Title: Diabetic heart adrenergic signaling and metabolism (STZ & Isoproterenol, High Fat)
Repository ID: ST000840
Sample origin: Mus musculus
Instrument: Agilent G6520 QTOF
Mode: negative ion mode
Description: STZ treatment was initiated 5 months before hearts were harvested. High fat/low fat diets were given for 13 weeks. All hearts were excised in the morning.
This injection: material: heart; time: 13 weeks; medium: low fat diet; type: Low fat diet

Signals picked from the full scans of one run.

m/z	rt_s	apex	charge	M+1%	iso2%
752.498	2054	7.6e2	-	-	-
619.564	2055	7.6e2	-	-	-
247.031	2056	1.2e3	-	-	-
762.480	2056	8.6e2	-	-	-
465.108	2060	1.3e3	-	-	-
683.556	2061	1.4e3	-	-	-
289.044	2061	9.8e2	-	-	-
233.028	2061	9.4e2	-	-	-
275.090	2061	8.1e2	-	-	-
232.988	2062	9.3e2	-	-	-
120.031	2065	9.3e2	-	-	-
751.506	2068	8.8e2	-	-	-
146.017	2071	1.2e3	-	-	-
275.094	2071	8.4e2	-	-	-
331.250	2073	1.3e3	-	-	-
256.222	2074	9.8e2	-	-	-
672.533	2074	7.3e2	-	-	-
818.553	2076	9.6e2	-	-	-
874.516	2077	1.1e3	-	-	-
636.181	2077	9.7e2	-	-	-
208.058	2078	7.7e2	-	-	-
672.521	2079	8.3e2	-	-	-
751.497	2081	7.4e2	-	-	-
703.481	2082	7.5e2	-	-	-
271.085	2083	8.7e2	-	-	-
285.086	2084	1.2e3	-	-	-
787.498	2087	1.2e3	-	-	-
646.587	2089	7.9e2	-	-	-
198.941	2090	1.1e3	-	-	-
817.548	2091	1.3e3	-	-	-
824.520	2091	1.0e3	-	-	-
271.090	2093	8.3e2	-	-	-
230.972	2093	7.7e2	-	-	-
289.049	2094	9.0e2	-	-	-
325.014	2094	7.5e2	-	-	-
